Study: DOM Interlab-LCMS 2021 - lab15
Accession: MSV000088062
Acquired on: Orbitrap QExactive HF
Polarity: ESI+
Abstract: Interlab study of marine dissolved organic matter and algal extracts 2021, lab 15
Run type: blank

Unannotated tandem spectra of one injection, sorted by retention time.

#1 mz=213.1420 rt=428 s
129.0482 71; 131.0274 23; 145.0430 153; 147.0223 11; 179.1001 34; 195.1315 136; 197.1107 63; 213.1421 1000

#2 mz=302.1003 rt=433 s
109.9130 26; 159.0112 26; 182.9903 378; 194.9903 406; 218.0066 46; 224.1735 29; 253.7589 28; 279.0841 1000; 280.7205 30; 302.1033 138

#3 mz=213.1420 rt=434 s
129.0481 86; 131.0273 24; 145.0429 150; 147.0221 9; 179.1000 32; 195.1314 137; 197.1106 63; 213.1420 1000

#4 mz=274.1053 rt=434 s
166.9952 773; 173.0060 102; 182.9903 854; 190.0113 114; 206.0060 120; 209.9520 107; 250.9521 289; 251.0893 1000; 268.9623 200; 274.1052 405

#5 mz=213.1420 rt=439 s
129.0481 78; 131.0274 22; 145.0430 151; 147.0221 8; 179.1000 34; 195.1314 132; 197.1106 64; 213.1420 1000

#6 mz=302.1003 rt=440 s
58.9303 25; 114.8757 31; 166.9950 38; 182.9902 357; 194.9900 488; 206.0064 36; 218.0068 38; 219.0974 105; 279.0841 1000; 302.1021 170

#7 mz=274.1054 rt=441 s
166.9953 837; 173.0061 120; 182.9902 988; 190.0111 81; 206.0064 140; 209.9516 130; 250.9520 336; 251.0892 1000; 268.9623 240; 274.1052 364

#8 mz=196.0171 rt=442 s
113.9641 182; 129.0481 24; 131.9744 422; 154.9896 111; 154.9965 30; 173.0059 1000; 174.9850 32; 178.0112 52; 190.9693 33; 190.9851 46

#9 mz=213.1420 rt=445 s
129.0482 80; 131.0274 26; 145.0430 151; 147.0222 11; 179.1000 28; 195.1314 134; 197.1106 65; 213.1420 1000

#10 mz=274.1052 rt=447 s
166.9953 705; 173.0060 119; 182.9902 756; 190.0110 120; 206.0058 107; 209.9514 111; 250.9519 247; 251.0892 1000; 268.9626 187; 274.1053 312

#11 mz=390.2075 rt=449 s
199.0040 62; 214.9984 812; 230.9931 478; 238.0141 87; 283.0975 1000; 299.0924 426; 303.3327 89; 306.1133 106; 367.1916 622; 390.2078 56

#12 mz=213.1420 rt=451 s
129.0482 85; 131.0274 25; 145.0430 154; 147.0222 10; 179.1001 33; 195.1315 128; 197.1107 62; 213.1421 1000

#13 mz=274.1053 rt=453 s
166.9953 761; 168.9746 96; 173.0059 110; 182.9902 784; 190.0110 103; 206.0063 94; 250.9519 270; 251.0892 1000; 268.9624 215; 274.1052 312

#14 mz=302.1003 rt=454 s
88.8844 21; 104.8858 21; 182.9902 355; 192.0070 22; 194.9903 450; 218.0064 39; 261.0733 33; 274.0870 23; 279.0841 1000; 302.1028 131

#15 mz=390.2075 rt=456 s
199.0034 94; 214.9984 812; 230.9933 401; 238.0143 76; 283.0974 1000; 299.0926 458; 306.1140 120; 322.1079 77; 367.1916 845; 390.2071 128

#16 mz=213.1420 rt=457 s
129.0481 76; 131.0274 24; 145.0430 152; 147.0222 13; 179.1001 31; 195.1314 129; 197.1106 66; 213.1420 1000

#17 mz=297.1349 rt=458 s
235.1235 10; 236.1184 331; 250.1209 10; 250.1343 15; 251.1418 112; 279.0486 7; 280.1322 41; 292.8897 8; 297.1348 1000

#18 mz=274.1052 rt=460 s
166.9953 760; 168.9744 83; 173.0058 130; 182.9902 886; 206.0062 119; 209.9520 118; 250.9520 262; 251.0892 1000; 268.9622 193; 274.1053 412

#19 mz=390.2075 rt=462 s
199.0039 93; 214.9984 875; 230.9936 335; 283.0974 1000; 299.0927 455; 303.3289 82; 303.3492 77; 306.1139 102; 367.1916 695; 390.2077 126

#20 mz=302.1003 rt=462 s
62.0064 26; 176.9799 24; 182.9902 464; 184.9691 34; 194.9903 462; 206.0067 55; 218.0060 32; 226.1874 23; 279.0842 1000; 302.1023 185

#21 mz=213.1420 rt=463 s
129.0481 72; 131.0271 22; 145.0430 143; 147.0222 8; 172.0056 9; 179.1000 32; 190.0157 10; 195.1315 126; 197.1108 51; 213.1417 1000

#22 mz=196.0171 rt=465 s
72.9379 32; 113.9642 145; 131.9745 375; 154.9899 131; 173.0059 1000; 174.9853 48; 178.0113 54; 190.9855 45

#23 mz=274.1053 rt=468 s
166.9953 795; 173.0057 132; 182.9902 841; 190.0111 99; 206.0059 109; 209.9514 114; 250.9518 324; 251.0892 1000; 268.9623 202; 274.1052 392

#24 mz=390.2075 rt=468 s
199.0040 83; 214.9984 749; 230.9934 361; 238.0144 110; 283.0975 1000; 299.0924 367; 303.3308 126; 306.1137 122; 367.1915 560; 390.2066 81

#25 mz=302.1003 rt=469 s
166.9951 23; 176.9792 23; 182.9903 405; 194.9902 444; 206.0063 53; 218.0069 23; 223.7530 24; 261.0741 34; 279.0841 1000; 302.1016 145

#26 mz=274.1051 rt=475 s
166.9953 875; 173.0059 144; 182.9903 973; 190.0113 118; 206.0062 146; 209.9520 124; 250.9519 328; 251.0893 1000; 268.9627 178; 274.1049 408

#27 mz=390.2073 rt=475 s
199.0032 103; 214.9984 947; 230.9931 425; 238.0139 99; 283.0975 1000; 299.0923 538; 306.1141 159; 322.1086 72; 367.1915 835; 390.2066 133

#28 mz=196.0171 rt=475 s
72.9379 34; 90.9486 31; 113.9641 259; 131.9744 432; 154.9897 88; 154.9964 28; 173.0058 1000; 174.9849 48; 178.0112 65; 190.9849 39

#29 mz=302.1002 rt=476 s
161.9007 21; 167.1421 23; 182.9903 413; 194.9902 415; 206.0062 42; 218.0067 37; 261.0730 42; 279.0842 1000; 302.1012 159

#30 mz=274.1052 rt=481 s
166.9952 738; 173.0061 96; 182.9902 873; 190.0109 98; 206.0063 98; 209.9520 120; 250.9519 284; 251.0891 1000; 268.9620 161; 274.1050 371

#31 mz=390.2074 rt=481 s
199.0034 89; 214.9985 873; 230.9933 357; 238.0145 109; 254.0101 78; 283.0973 1000; 299.0925 448; 306.1133 156; 367.1914 689; 390.2077 154

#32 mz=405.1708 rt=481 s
214.9988 61; 219.1114 94; 224.9827 82; 229.0142 48; 230.9933 76; 240.9779 182; 240.9904 30; 283.0978 48; 303.3364 131; 405.1707 1000

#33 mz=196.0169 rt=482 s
72.9379 37; 113.9641 187; 131.9745 343; 154.9899 99; 173.0059 1000; 174.9850 55; 178.0110 45; 190.9850 54

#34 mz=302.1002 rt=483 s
166.9952 24; 182.9902 392; 194.9901 397; 206.0061 45; 218.0065 28; 261.0740 38; 279.0840 1000; 302.1017 155

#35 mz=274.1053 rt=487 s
166.9953 728; 173.0057 117; 182.9902 713; 190.0112 83; 206.0064 115; 209.9515 95; 250.9521 253; 251.0892 1000; 268.9624 190; 274.1051 365

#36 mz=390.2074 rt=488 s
199.0036 96; 214.9984 873; 230.9933 363; 238.0141 92; 283.0975 1000; 299.0922 396; 306.1136 156; 322.1089 58; 367.1915 669; 390.2067 102

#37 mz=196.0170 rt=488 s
113.9641 236; 131.9745 451; 139.0696 35; 149.9849 31; 154.9900 132; 173.0059 1000; 174.9853 47; 178.0113 32; 190.9694 32; 190.9850 46

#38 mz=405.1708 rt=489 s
129.9306 28; 199.0038 29; 214.9984 75; 224.9829 107; 230.9936 86; 240.9771 140; 283.0975 50; 303.3346 50; 327.0870 55; 405.1708 1000

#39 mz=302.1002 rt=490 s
182.9903 386; 194.9902 463; 206.0060 45; 218.0064 54; 261.0736 38; 279.0841 1000; 302.1016 141

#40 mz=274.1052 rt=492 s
166.9953 755; 173.0060 118; 182.9903 924; 190.0114 115; 206.0060 88; 209.9519 141; 250.9520 255; 251.0892 1000; 268.9625 161; 274.1051 391

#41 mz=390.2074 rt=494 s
199.0038 81; 214.9984 813; 230.9933 374; 238.0141 101; 283.0975 1000; 299.0922 447; 303.3466 83; 306.1136 137; 367.1916 729; 390.2075 92

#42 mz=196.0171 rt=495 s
113.9641 192; 131.9745 339; 154.9899 109; 154.9964 27; 173.0059 1000; 174.9853 46; 178.0114 28; 190.9691 28; 190.9853 40

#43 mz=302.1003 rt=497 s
104.0778 21; 182.9903 439; 194.9902 475; 206.0065 44; 218.0066 54; 261.0741 33; 279.0841 1000; 302.1009 186

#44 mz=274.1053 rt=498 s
166.9952 925; 173.0058 123; 182.9902 997; 190.0111 129; 206.0061 127; 209.9514 167; 250.9517 267; 251.0892 1000; 268.9625 218; 274.1051 338

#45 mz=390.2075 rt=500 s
199.0038 118; 214.9984 1000; 230.9934 369; 238.0142 114; 283.0974 909; 299.0925 487; 303.3383 126; 306.1137 182; 367.1913 788; 390.2082 109

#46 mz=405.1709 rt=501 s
214.9983 87; 224.9831 120; 229.0130 35; 230.9930 101; 240.9778 213; 245.0092 24; 283.0970 29; 303.3426 48; 327.0873 38; 405.1707 1000

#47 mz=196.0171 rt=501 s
90.9483 21; 113.9642 298; 131.9745 439; 154.9900 162; 173.0058 1000; 174.9852 53; 178.0114 60; 190.9693 31; 190.9850 32

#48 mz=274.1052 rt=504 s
166.9953 827; 173.0059 125; 182.9903 886; 190.0112 116; 206.0062 122; 209.9518 104; 250.9520 271; 251.0893 1000; 268.9625 193; 274.1051 419

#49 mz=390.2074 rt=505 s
199.0036 92; 214.9984 774; 230.9934 379; 238.0146 123; 283.0975 1000; 299.0923 381; 303.3413 77; 306.1133 166; 367.1917 661; 390.2072 121

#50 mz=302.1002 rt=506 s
166.9951 33; 182.9903 393; 194.9903 474; 201.0010 24; 206.0064 36; 218.0064 54; 261.0732 31; 279.0842 1000; 302.1013 216

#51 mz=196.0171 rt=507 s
72.9379 24; 90.9483 28; 113.9641 250; 131.9745 454; 154.9900 113; 173.0059 1000; 174.9849 40; 178.0113 57; 190.9692 34; 190.9848 35

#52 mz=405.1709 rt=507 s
206.1919 25; 214.9985 63; 224.9826 101; 229.0150 36; 230.9936 98; 240.9779 182; 303.3309 27; 309.0759 44; 327.0875 37; 405.1708 1000

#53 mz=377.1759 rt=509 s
210.9668 416; 214.9987 241; 224.9828 560; 226.9619 679; 228.9783 160; 230.9931 447; 240.9776 917; 263.9940 131; 295.0616 215; 377.1752 1000

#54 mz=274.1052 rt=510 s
166.9953 740; 173.0059 142; 182.9903 891; 190.0114 106; 206.0064 108; 209.9522 123; 250.9522 215; 251.0893 1000; 268.9622 176; 274.1053 390

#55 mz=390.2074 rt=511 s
199.0036 107; 214.9984 872; 230.9935 372; 238.0142 110; 283.0976 1000; 299.0927 486; 306.1138 211; 322.1082 63; 367.1917 777; 390.2065 173

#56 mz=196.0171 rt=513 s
72.9380 28; 113.9641 290; 131.9745 555; 154.9900 125; 173.0059 1000; 174.9851 42; 178.0113 46; 190.9854 36

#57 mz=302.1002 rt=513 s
166.9956 27; 182.9902 410; 194.9902 462; 206.0061 40; 218.0068 45; 261.0739 36; 279.0842 1000; 302.1005 196

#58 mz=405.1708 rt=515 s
214.9984 60; 220.2649 55; 224.9836 101; 229.0141 33; 230.9936 84; 240.9777 187; 283.0963 28; 303.3404 67; 327.0875 31; 405.1708 1000

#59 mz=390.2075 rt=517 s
199.0031 114; 214.9985 927; 230.9934 401; 238.0151 125; 283.0976 1000; 299.0927 539; 303.3397 83; 306.1134 172; 367.1917 771; 390.2071 142

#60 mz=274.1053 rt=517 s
166.9953 796; 173.0059 164; 182.9904 876; 190.0114 104; 206.0062 149; 209.9520 125; 250.9522 221; 251.0893 1000; 268.9625 165; 274.1053 402

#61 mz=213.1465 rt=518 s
129.0482 66; 145.0430 107; 157.1013 38; 172.0057 61; 179.1008 25; 185.1323 30; 190.0162 57; 195.1313 101; 197.1105 48; 213.1434 1000

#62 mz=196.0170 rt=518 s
72.9379 34; 113.9642 300; 131.9746 510; 154.9898 148; 154.9963 33; 173.0059 1000; 174.9853 33; 178.0113 46; 190.9694 28; 190.9851 24

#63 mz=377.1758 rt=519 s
210.9669 407; 214.9986 201; 224.9832 710; 226.9620 688; 228.9778 194; 230.9935 496; 240.9779 967; 295.0608 281; 303.3326 257; 377.1758 1000

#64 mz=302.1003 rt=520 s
166.9954 20; 182.9904 378; 194.9902 503; 206.0062 55; 218.0064 54; 261.0740 28; 279.0842 1000; 302.1011 273

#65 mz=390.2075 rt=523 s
199.0038 103; 214.9984 890; 230.9936 362; 238.0149 104; 283.0975 1000; 299.0924 450; 306.1131 144; 322.1088 90; 367.1915 841; 390.2076 113

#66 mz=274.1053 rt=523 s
166.9953 817; 173.0062 128; 182.9903 810; 190.0113 111; 206.0060 138; 209.9518 141; 250.9520 261; 251.0892 1000; 268.9626 112; 274.1053 435

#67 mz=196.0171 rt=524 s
90.9484 42; 113.9641 277; 131.9745 583; 149.9852 29; 154.9902 195; 173.0058 1000; 174.9849 45; 178.0112 53; 190.9692 32; 190.9851 52

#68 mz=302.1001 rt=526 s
182.9903 367; 194.9903 454; 201.0008 21; 206.0063 49; 218.0064 58; 261.0738 41; 279.0842 1000; 302.1010 240

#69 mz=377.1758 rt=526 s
210.9669 469; 214.9988 299; 224.9830 708; 226.9622 772; 228.9780 184; 230.9936 482; 240.9777 1000; 295.0617 342; 303.3355 268; 377.1758 908

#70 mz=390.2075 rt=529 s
199.0033 90; 214.9985 876; 230.9935 386; 238.0143 116; 283.0975 1000; 299.0924 439; 303.3443 85; 306.1133 159; 367.1915 657; 390.2072 122

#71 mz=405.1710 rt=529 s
214.9981 95; 224.8752 22; 224.9830 75; 230.9934 118; 240.9779 190; 283.0978 43; 303.3267 33; 309.0766 38; 327.0872 47; 405.1708 1000

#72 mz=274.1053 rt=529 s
166.9953 778; 173.0059 152; 182.9903 838; 190.0113 118; 206.0064 150; 209.9518 116; 250.9519 252; 251.0893 1000; 268.9624 169; 274.1053 462

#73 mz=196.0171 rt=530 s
72.9379 36; 113.9641 380; 131.9745 648; 154.9899 196; 154.9964 26; 173.0058 1000; 174.9853 49; 178.0114 58; 190.9692 25; 190.9858 28

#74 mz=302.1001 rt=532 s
182.9902 355; 194.9902 425; 206.0063 44; 218.0056 29; 261.0734 24; 279.0841 1000; 302.1009 193

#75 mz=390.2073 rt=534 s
214.9983 870; 230.9932 377; 238.0142 117; 254.0093 92; 283.0974 1000; 299.0924 435; 303.3443 132; 306.1138 161; 367.1913 803; 390.2069 132

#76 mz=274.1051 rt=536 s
166.9953 774; 173.0058 101; 182.9902 861; 190.0113 132; 206.0065 125; 209.9514 111; 250.9519 164; 251.0891 1000; 268.9623 129; 274.1050 470

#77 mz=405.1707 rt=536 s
214.9984 51; 219.0942 133; 220.9821 36; 224.9824 65; 230.9936 74; 240.9778 135; 283.0979 50; 303.3428 146; 327.0879 36; 405.1707 1000

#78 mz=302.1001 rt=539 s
91.9606 33; 94.0064 42; 133.1087 34; 182.9903 394; 194.9900 392; 206.0076 33; 218.0070 35; 261.0750 33; 279.0841 1000; 302.1007 238

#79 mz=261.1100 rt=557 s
50.0071 33; 93.8888 33; 145.1136 36; 196.9323 72; 214.8937 55; 237.9092 122; 261.1100 1000

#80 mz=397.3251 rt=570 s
99.9859 35; 119.0683 31; 147.9331 34; 209.8689 36; 303.3305 138; 311.2570 28; 379.2277 72; 379.3141 1000; 397.3245 738

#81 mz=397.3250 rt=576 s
303.3313 58; 303.3490 35; 379.2274 102; 379.3142 1000; 397.3251 758

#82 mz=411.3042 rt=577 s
51.9994 29; 69.0454 132; 79.9196 30; 112.0411 32; 179.9037 32; 228.2289 31; 259.7344 33; 303.3368 93; 393.2932 219; 411.3042 1000

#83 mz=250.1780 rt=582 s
203.8811 78; 221.8925 60; 226.8974 174; 226.9265 47; 226.9542 99; 227.0223 105; 229.0012 81; 244.9076 69; 247.0119 97; 250.1779 1000

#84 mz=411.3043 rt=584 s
69.0455 81; 86.9819 22; 123.8383 23; 217.2166 163; 234.0055 24; 237.0007 23; 247.2265 24; 303.3362 203; 393.2941 179; 411.3041 1000

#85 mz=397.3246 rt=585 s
303.3317 45; 303.3488 27; 379.2287 59; 379.3141 1000; 397.3250 644

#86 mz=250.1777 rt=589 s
203.8816 27; 226.8973 44; 226.9547 35; 227.0225 156; 227.0403 34; 229.0019 153; 244.9079 19; 245.0331 29; 247.0122 116; 250.1781 1000

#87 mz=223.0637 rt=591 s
62.0406 37; 85.0656 44; 135.0807 85; 199.9967 50; 207.0327 73; 223.0637 1000

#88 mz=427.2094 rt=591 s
60.8957 25; 69.0455 29; 133.0710 26; 303.3267 73; 303.3481 86; 427.2099 1000

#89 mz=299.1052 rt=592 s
79.9254 288; 95.0163 308; 120.1381 289; 151.8887 268; 176.1022 288; 223.7848 502; 232.0994 690; 276.0890 594; 283.0307 1000; 299.1067 338

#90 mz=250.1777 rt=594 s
203.8814 38; 219.0733 44; 226.8969 43; 226.9545 39; 227.0224 171; 227.0397 33; 229.0018 121; 245.0332 30; 247.0123 95; 250.1780 1000

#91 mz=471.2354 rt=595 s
102.9356 62; 212.8458 55; 227.1820 62; 303.3249 103; 303.3463 249; 366.1807 67; 469.3026 60; 471.2359 1000

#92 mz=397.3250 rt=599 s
303.3308 82; 303.3520 23; 379.2282 49; 379.3143 1000; 379.3431 26; 397.3250 615

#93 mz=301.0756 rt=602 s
53.0287 46; 65.9743 51; 70.9780 55; 79.8786 50; 134.9751 54; 301.0756 1000

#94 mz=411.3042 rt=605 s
61.9157 16; 69.0455 124; 76.9139 15; 95.0165 23; 118.8469 17; 162.0064 17; 167.9856 16; 303.3413 78; 393.2936 205; 411.3042 1000

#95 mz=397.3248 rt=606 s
303.3444 46; 321.3268 21; 379.2289 57; 379.2855 23; 379.3141 1000; 379.3422 26; 397.3250 716

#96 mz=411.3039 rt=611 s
69.0455 116; 70.0050 14; 296.7731 15; 303.3409 54; 325.3744 18; 365.2900 15; 380.2729 16; 383.2249 16; 393.2936 214; 411.3040 1000

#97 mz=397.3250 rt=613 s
303.3418 45; 321.3269 26; 379.2272 53; 379.3141 1000; 397.3249 657

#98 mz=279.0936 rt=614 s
56.9412 12; 164.8497 12; 207.2113 13; 219.0570 114; 255.8771 16; 279.0934 1000

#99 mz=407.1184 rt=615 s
252.9717 169; 270.9818 258; 287.0134 157; 305.0238 375; 323.0344 177; 327.0441 160; 361.0864 591; 379.0973 432; 384.1027 1000; 407.1187 401

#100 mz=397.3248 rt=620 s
321.3268 21; 379.2281 39; 379.3142 1000; 397.3250 655

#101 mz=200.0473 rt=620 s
62.0807 21; 74.0972 34; 95.0497 344; 101.0797 21; 159.0207 1000; 177.0315 42; 200.0473 72

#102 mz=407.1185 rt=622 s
252.9717 180; 270.9816 249; 287.0131 164; 305.0234 347; 310.0290 147; 323.0347 131; 361.0862 412; 379.0968 377; 384.1024 1000; 407.1183 489

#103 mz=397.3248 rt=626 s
303.3353 29; 321.3263 20; 379.2276 37; 379.3142 1000; 397.3249 563

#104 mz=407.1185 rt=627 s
252.9713 144; 270.9820 206; 287.0133 156; 305.0237 293; 310.0291 150; 343.0763 166; 361.0864 562; 379.0971 351; 384.1024 1000; 407.1198 384

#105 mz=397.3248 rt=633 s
379.2272 38; 379.3142 1000; 397.3248 511

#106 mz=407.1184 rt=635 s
252.9716 139; 270.9825 170; 303.3445 163; 305.0243 209; 310.0293 116; 343.0748 113; 361.0870 414; 379.0962 292; 384.1023 1000; 407.1185 462

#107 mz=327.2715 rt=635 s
95.0165 985; 95.0862 67; 113.0269 172; 118.0323 285; 166.9322 51; 213.0121 45; 215.9695 49; 249.8317 48; 303.3305 64; 327.2717 1000

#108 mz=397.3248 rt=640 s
379.2283 42; 379.3143 1000; 397.3250 507

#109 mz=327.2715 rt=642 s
95.0165 833; 97.0132 46; 97.1018 60; 109.0322 38; 111.1175 38; 113.0269 114; 118.0323 344; 149.9175 32; 303.3435 65; 327.2715 1000

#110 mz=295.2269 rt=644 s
67.0548 51; 82.0931 65; 127.0716 54; 151.1119 70; 221.7995 99; 237.8588 57; 242.1049 56; 277.2166 372; 295.2264 1000

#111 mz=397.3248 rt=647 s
379.2269 25; 379.3141 1000; 397.3248 449

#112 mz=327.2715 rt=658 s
69.0705 42; 77.0060 46; 95.0164 960; 97.1017 33; 113.0268 160; 117.0369 49; 118.0321 280; 303.3424 61; 309.2610 43; 327.2715 1000

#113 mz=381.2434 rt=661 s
129.0482 38; 145.0431 55; 221.7990 13; 303.3320 20; 335.2202 56; 347.2879 13; 363.2335 29; 363.3197 23; 365.2987 21; 381.2439 1000

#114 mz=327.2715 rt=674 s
77.0061 48; 81.0705 40; 95.0165 905; 95.0861 42; 97.1017 54; 113.0269 121; 117.0368 39; 118.0323 338; 309.2609 55; 327.2716 1000

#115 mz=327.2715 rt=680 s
69.0705 35; 77.0060 37; 95.0165 798; 97.1017 40; 109.0320 38; 113.0269 112; 118.0323 329; 219.7654 40; 309.2614 47; 327.2714 1000

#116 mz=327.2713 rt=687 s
77.0060 46; 83.0861 35; 95.0164 849; 95.0860 38; 97.1016 32; 113.0269 131; 117.0369 37; 118.0322 336; 303.3369 30; 327.2714 1000

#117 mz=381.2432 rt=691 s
129.0481 54; 131.0273 9; 145.0430 82; 181.0802 6; 303.3328 52; 347.2884 13; 363.2332 31; 363.3192 37; 365.2985 22; 381.2436 1000

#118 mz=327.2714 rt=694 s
77.0060 45; 83.0861 32; 95.0165 842; 97.1017 34; 109.0319 28; 113.0269 120; 117.0370 32; 118.0323 370; 309.2611 44; 327.2716 1000
